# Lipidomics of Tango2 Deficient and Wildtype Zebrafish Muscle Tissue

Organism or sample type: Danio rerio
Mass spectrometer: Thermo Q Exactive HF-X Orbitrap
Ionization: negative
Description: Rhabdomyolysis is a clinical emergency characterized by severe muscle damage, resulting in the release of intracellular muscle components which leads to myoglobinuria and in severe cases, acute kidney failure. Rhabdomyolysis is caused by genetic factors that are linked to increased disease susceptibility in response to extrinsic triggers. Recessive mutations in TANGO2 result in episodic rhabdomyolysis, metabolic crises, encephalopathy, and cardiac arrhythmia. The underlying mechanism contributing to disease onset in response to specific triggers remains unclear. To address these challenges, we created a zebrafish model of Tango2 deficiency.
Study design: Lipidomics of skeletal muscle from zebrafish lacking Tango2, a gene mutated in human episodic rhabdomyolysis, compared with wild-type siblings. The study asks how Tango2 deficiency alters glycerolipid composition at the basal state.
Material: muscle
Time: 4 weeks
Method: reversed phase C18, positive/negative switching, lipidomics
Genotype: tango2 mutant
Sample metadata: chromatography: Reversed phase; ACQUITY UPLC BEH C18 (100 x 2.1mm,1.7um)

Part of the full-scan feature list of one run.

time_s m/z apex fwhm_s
706 960.6747 7.1e5 6
706 843.6632 5.4e5 6
706 783.6416 5.2e5 12
706 749.7059 5.1e5 13
706 710.5670 2.8e5 25
707 789.6531 4.1e5 8
707 861.0563 2.9e5 8
707 842.5553 2.2e5 22
707 399.0068 1.7e5 10
707 203.9410 1.5e5 12
709 826.6010 5.1e5 8
709 560.0425 2.9e5 76
709 581.5287 2.5e5 17
709 1666.9653 2.4e5 11
709 789.7373 2.4e5 11
709 848.5500 2.2e5 17
709 839.5673 2.2e5 23
709 537.7939 2.0e5 36
709 591.5729 1.5e5 11
710 745.7115 7.0e5 8
710 780.5940 6.5e5 6
710 784.6364 6.0e5 8
710 934.6572 5.6e5 6
710 763.7217 2.9e5 14
711 879.6569 4.1e5 8
711 747.7246 3.9e5 8
711 865.5813 3.7e5 11
711 1017.8424 2.5e5 30
711 202.9396 2.2e5 19
711 344.9969 2.1e5 18
713 863.6672 4.9e5 7
713 850.5646 2.4e5 21
713 519.0268 1.5e5 11
713 321.2108 1.5e5 6
714 804.3768 6.1e5 6
714 746.7134 2.5e5 13
714 300.9911 2.4e5 14
714 296.9966 1.7e5 11
716 1263.8361 5.3e5 6
716 863.6089 3.7e5 22
716 728.3421 2.5e5 7
716 367.0353 2.4e5 10
717 754.3601 5.3e5 8
717 756.3558 4.8e5 10
717 780.3762 3.1e5 10
720 416.0755 1.8e5 11
720 428.9978 1.7e5 10
721 826.6369 4.8e5 10
721 215.8685 1.9e5 39
721 363.0063 1.8e5 17
721 541.0296 1.5e5 14
723 855.6623 6.1e5 8
723 795.6399 5.6e5 6
723 851.6159 3.8e5 7
723 471.0250 2.7e5 31
723 455.0136 2.2e5 18
723 493.2306 1.6e5 8
723 342.9999 1.5e5 10
723 259.0004 1.3e5 10
724 893.6714 5.4e5 10
724 493.4997 3.5e5 17
724 367.0183 3.3e5 73
724 1054.7081 3.0e5 7
724 539.0317 2.3e5 12
724 859.5910 2.0e5 15
724 358.9944 2.0e5 25
724 283.2646 1.6e5 19
725 847.6504 7.0e5 7
725 713.6218 6.7e5 11
725 925.6658 6.4e5 5
725 1001.8474 5.0e5 5
725 803.6691 4.1e5 10
725 861.0552 3.8e5 22
725 991.9058 3.2e5 5
727 840.6166 5.5e5 12
727 1029.8741 4.6e5 13
727 863.6918 3.5e5 12
727 803.7527 3.3e5 22
727 432.1236 2.4e5 50
727 395.0121 2.1e5 8
727 437.0042 1.7e5 10
727 298.9936 1.5e5 20
727 218.8773 1.4e5 5
728 719.6945 6.7e5 7
728 501.0161 2.2e5 24
728 736.5881 1.8e5 12
728 242.9871 1.6e5 25
728 317.0038 1.6e5 10
728 277.0090 1.6e5 18
729 821.6331 7.3e5 10
729 863.5074 7.1e5 18
729 804.5877 4.1e5 7
729 904.6583 4.1e5 8
729 451.0185 3.6e5 79
729 861.6035 2.8e5 43
731 798.6059 4.6e5 8
731 592.5697 4.6e5 6
731 775.7560 3.6e5 20
731 297.0152 1.7e5 13
731 339.0066 1.5e5 17
